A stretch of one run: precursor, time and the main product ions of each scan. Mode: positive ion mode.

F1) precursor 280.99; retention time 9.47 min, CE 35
{"msms": [[235.05, 3], [239.86, 100], [257.76, 7], [263.13, 5], [265.09, 12]]}

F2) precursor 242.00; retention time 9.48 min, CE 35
{"msms": [[182.92, 19], [195.93, 10], [200.85, 67], [213.76, 5], [218.72, 8], [223.87, 100], [241.75, 10]]}

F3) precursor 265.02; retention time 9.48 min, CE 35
{"msms": [[224.06, 12], [224.89, 100], [242.03, 3], [242.83, 16]]}

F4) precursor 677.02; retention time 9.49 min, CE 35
{"msms": [[446.77, 10], [450.02, 9], [546.31, 15], [562.82, 100], [564.04, 28], [603.90, 21], [619.38, 8], [630.69, 73], [640.10, 10], [658.94, 17]]}

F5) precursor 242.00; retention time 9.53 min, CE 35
{"msms": [[182.91, 12], [196.00, 5], [200.90, 48], [218.73, 5], [223.85, 100], [241.85, 10]]}

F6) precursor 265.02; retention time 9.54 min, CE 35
{"msms": [[225.85, 100], [243.80, 16]]}

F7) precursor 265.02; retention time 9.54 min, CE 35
{"msms": [[224.05, 13], [224.88, 100], [242.18, 4], [242.89, 17]]}

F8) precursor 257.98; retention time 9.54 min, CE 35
{"msms": [[198.95, 100], [211.85, 12], [214.08, 4], [215.01, 7], [216.90, 29], [230.08, 5], [235.00, 6], [239.97, 19], [257.97, 5]]}

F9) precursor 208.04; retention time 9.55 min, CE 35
{"msms": [[66.07, 13], [137.95, 14], [162.03, 36], [164.02, 62], [166.93, 90], [180.02, 100], [184.85, 16], [186.91, 27], [189.92, 71], [208.42, 15]]}

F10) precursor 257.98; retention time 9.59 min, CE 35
{"msms": [[198.92, 100], [211.84, 13], [214.05, 10], [216.86, 39], [229.98, 5], [234.82, 4], [237.93, 4], [239.37, 5], [239.97, 17], [257.89, 5]]}

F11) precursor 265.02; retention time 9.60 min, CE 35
{"msms": [[224.04, 10], [224.99, 100], [242.05, 4], [242.79, 16]]}

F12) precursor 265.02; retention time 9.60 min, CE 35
{"msms": [[225.81, 100], [243.78, 17]]}

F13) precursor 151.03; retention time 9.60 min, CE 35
{"msms": [[109.81, 100], [127.83, 6]]}

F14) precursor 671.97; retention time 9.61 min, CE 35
{"msms": [[442.99, 4], [527.01, 5], [556.83, 31], [557.87, 100], [558.80, 11]]}

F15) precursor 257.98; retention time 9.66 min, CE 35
{"msms": [[198.95, 100], [211.97, 6], [214.17, 5], [216.25, 5], [216.91, 25], [237.04, 3], [239.96, 17], [257.91, 6]]}

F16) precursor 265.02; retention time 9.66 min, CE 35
{"msms": [[225.82, 100], [243.23, 3], [243.92, 14]]}

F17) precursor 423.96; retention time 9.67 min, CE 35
{"msms": [[308.99, 27], [309.96, 49], [311.02, 13], [327.93, 14], [350.99, 4], [378.02, 5], [379.43, 4], [382.98, 100], [400.25, 39]]}

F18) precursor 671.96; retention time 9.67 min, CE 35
{"msms": [[444.04, 4], [526.95, 6], [541.82, 4], [556.85, 41], [557.84, 100], [558.89, 6]]}

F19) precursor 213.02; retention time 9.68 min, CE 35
{"msms": [[148.99, 59], [154.91, 25], [166.99, 70], [168.86, 17], [169.92, 80], [170.99, 17], [182.75, 41], [184.78, 34], [185.87, 21], [195.01, 100]]}

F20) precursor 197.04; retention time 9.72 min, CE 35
{"msms": [[150.94, 100], [152.98, 36], [154.89, 11], [155.94, 74], [168.93, 22], [173.85, 15], [175.08, 9], [176.37, 30], [179.08, 46], [185.25, 28]]}

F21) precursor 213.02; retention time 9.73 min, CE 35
{"msms": [[148.98, 53], [154.89, 33], [167.01, 48], [168.92, 31], [169.89, 89], [170.99, 27], [183.01, 37], [185.08, 40], [185.93, 26], [194.93, 100]]}

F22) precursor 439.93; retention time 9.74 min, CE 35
{"msms": [[309.90, 18], [325.10, 39], [325.96, 65], [326.94, 36], [343.00, 10], [343.88, 27], [398.98, 100], [416.57, 15], [421.84, 33], [430.74, 15]]}

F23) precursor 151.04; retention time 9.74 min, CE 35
{"msms": [[109.85, 100], [127.78, 5]]}

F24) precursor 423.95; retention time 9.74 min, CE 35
{"msms": [[309.03, 21], [309.97, 33], [310.97, 20], [327.93, 16], [329.00, 7], [377.35, 5], [382.94, 100], [395.97, 4], [399.70, 3], [400.63, 26]]}

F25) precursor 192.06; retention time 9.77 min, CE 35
{"msms": [[83.84, 42], [145.77, 26], [146.92, 31], [147.99, 36], [148.87, 31], [150.84, 81], [155.89, 17], [163.99, 100], [169.10, 19], [174.09, 28]]}

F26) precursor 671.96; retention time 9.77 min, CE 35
{"msms": [[442.89, 5], [443.89, 4], [526.94, 7], [556.81, 36], [557.82, 100], [558.82, 5]]}

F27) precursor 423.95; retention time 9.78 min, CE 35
{"msms": [[309.00, 21], [309.94, 45], [310.97, 19], [326.80, 9], [327.87, 9], [377.14, 4], [382.91, 100], [396.88, 4], [400.48, 27]]}

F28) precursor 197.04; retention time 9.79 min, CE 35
{"msms": [[150.96, 50], [153.01, 48], [154.97, 38], [155.93, 100], [168.97, 48], [173.83, 26], [175.24, 11], [176.35, 43], [179.02, 50], [185.45, 9]]}

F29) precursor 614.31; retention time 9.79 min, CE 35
{"msms": [[214.82, 8], [498.06, 3], [499.91, 5], [500.97, 4], [540.13, 4], [567.86, 100], [568.95, 8], [584.71, 18], [585.51, 36]]}

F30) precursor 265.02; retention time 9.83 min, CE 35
{"msms": [[223.86, 100], [241.89, 16]]}

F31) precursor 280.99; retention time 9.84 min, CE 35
{"msms": [[239.85, 100], [257.59, 4], [264.98, 3]]}

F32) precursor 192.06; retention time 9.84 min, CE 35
{"msms": [[83.90, 45], [146.93, 31], [147.96, 43], [150.98, 71], [163.84, 57], [168.58, 60], [170.92, 100], [180.25, 38], [182.62, 43], [189.08, 30]]}

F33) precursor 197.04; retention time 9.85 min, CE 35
{"msms": [[150.33, 5], [150.94, 52], [152.99, 30], [154.95, 17], [155.89, 100], [168.99, 34], [174.00, 8], [176.42, 21], [179.00, 27], [185.47, 9]]}

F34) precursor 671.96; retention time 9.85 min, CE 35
{"msms": [[442.89, 4], [526.90, 5], [556.82, 35], [557.82, 100]]}

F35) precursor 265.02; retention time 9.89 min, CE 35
{"msms": [[223.89, 100], [241.70, 19]]}

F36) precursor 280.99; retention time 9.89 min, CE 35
{"msms": [[239.76, 100], [257.54, 8]]}

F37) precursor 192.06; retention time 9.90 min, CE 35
{"msms": [[146.03, 14], [147.86, 17], [150.91, 78], [155.96, 100], [163.95, 99], [171.52, 18], [174.11, 99], [175.15, 30], [177.70, 24], [183.09, 61]]}

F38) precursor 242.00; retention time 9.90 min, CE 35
{"msms": [[182.91, 21], [195.94, 8], [200.08, 4], [200.96, 100], [218.73, 10], [223.89, 93], [241.84, 10]]}

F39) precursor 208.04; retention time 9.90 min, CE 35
{"msms": [[123.96, 17], [138.73, 41], [147.86, 15], [151.88, 22], [162.01, 15], [163.91, 100], [167.02, 81], [178.82, 14], [180.13, 23], [187.09, 40]]}

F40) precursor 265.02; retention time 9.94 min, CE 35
{"msms": [[223.83, 100], [241.73, 17]]}

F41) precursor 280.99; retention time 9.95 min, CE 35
{"msms": [[239.24, 9], [239.89, 100], [257.00, 4], [257.78, 4]]}

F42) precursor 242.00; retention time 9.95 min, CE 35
{"msms": [[182.87, 17], [195.98, 10], [199.89, 3], [200.88, 100], [218.75, 14], [223.88, 67], [241.82, 7]]}

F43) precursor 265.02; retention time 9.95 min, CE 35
{"msms": [[224.11, 15], [224.88, 100], [242.14, 6], [242.90, 16]]}

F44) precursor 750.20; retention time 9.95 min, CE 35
{"msms": [[605.07, 23], [621.06, 70], [635.77, 15], [636.87, 100], [703.83, 24], [705.69, 12], [721.81, 14], [726.69, 13], [727.38, 17], [731.56, 11]]}

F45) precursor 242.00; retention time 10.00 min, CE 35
{"msms": [[182.86, 18], [195.96, 9], [200.83, 100], [218.90, 8], [223.95, 76], [241.84, 7]]}

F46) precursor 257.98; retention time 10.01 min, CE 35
{"msms": [[198.88, 100], [211.90, 7], [216.77, 30], [240.01, 23], [257.97, 6]]}

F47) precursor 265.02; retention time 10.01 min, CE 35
{"msms": [[224.05, 10], [224.90, 100], [242.08, 3], [242.77, 19]]}

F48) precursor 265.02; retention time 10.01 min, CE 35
{"msms": [[225.83, 100], [243.69, 19]]}

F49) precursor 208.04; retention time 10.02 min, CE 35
{"msms": [[81.85, 17], [138.08, 31], [164.09, 44], [167.01, 100], [179.98, 73], [184.89, 49], [189.99, 77], [192.18, 24], [194.09, 16], [199.14, 18]]}

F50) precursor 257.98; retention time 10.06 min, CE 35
{"msms": [[198.95, 100], [211.88, 12], [213.88, 5], [215.82, 3], [216.87, 34], [229.92, 4], [234.83, 4], [237.42, 4], [239.92, 28], [258.00, 7]]}

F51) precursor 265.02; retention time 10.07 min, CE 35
{"msms": [[224.01, 11], [224.92, 100], [242.77, 18]]}

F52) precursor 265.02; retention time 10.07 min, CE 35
{"msms": [[225.83, 100], [243.80, 15]]}

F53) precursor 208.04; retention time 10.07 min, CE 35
{"msms": [[92.79, 34], [163.96, 100], [167.05, 86], [179.92, 34], [184.95, 25], [186.98, 23], [190.09, 62], [194.11, 43], [195.97, 26], [207.79, 27]]}

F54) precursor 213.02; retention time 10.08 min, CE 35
{"msms": [[148.88, 19], [154.81, 10], [166.88, 18], [168.91, 12], [169.89, 100], [170.90, 7], [182.95, 18], [184.99, 8], [185.90, 25], [194.96, 28]]}

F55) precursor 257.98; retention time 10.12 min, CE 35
{"msms": [[198.92, 100], [212.01, 14], [213.94, 3], [216.76, 51], [230.07, 5], [234.67, 13], [239.90, 21], [257.99, 6]]}

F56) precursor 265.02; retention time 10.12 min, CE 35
{"msms": [[225.84, 100], [243.30, 4], [243.91, 16]]}

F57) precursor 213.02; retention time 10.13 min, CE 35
{"msms": [[139.90, 7], [148.94, 34], [154.85, 7], [166.97, 35], [168.78, 24], [169.87, 100], [183.05, 35], [185.89, 49], [194.88, 58], [212.83, 8]]}

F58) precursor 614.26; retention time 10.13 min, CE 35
{"msms": [[214.86, 12], [469.00, 7], [499.43, 5], [500.19, 7], [539.75, 4], [567.85, 100], [568.95, 4], [585.33, 34], [586.63, 6]]}

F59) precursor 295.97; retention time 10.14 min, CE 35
{"msms": [[182.85, 100], [200.76, 17], [251.01, 9], [255.95, 4], [269.00, 4]]}

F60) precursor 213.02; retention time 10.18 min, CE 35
{"msms": [[148.92, 57], [166.94, 67], [169.07, 25], [169.80, 57], [171.07, 23], [182.94, 62], [185.01, 17], [185.94, 24], [195.02, 100], [200.94, 15]]}

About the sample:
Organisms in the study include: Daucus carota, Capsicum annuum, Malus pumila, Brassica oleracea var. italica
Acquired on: LTQ-FT (Thermo Fisher Scientific)
Sample: isolate: KDRI2022_SE62_KP015; organism: Fragaria x ananassa; tissue: fruit
Project: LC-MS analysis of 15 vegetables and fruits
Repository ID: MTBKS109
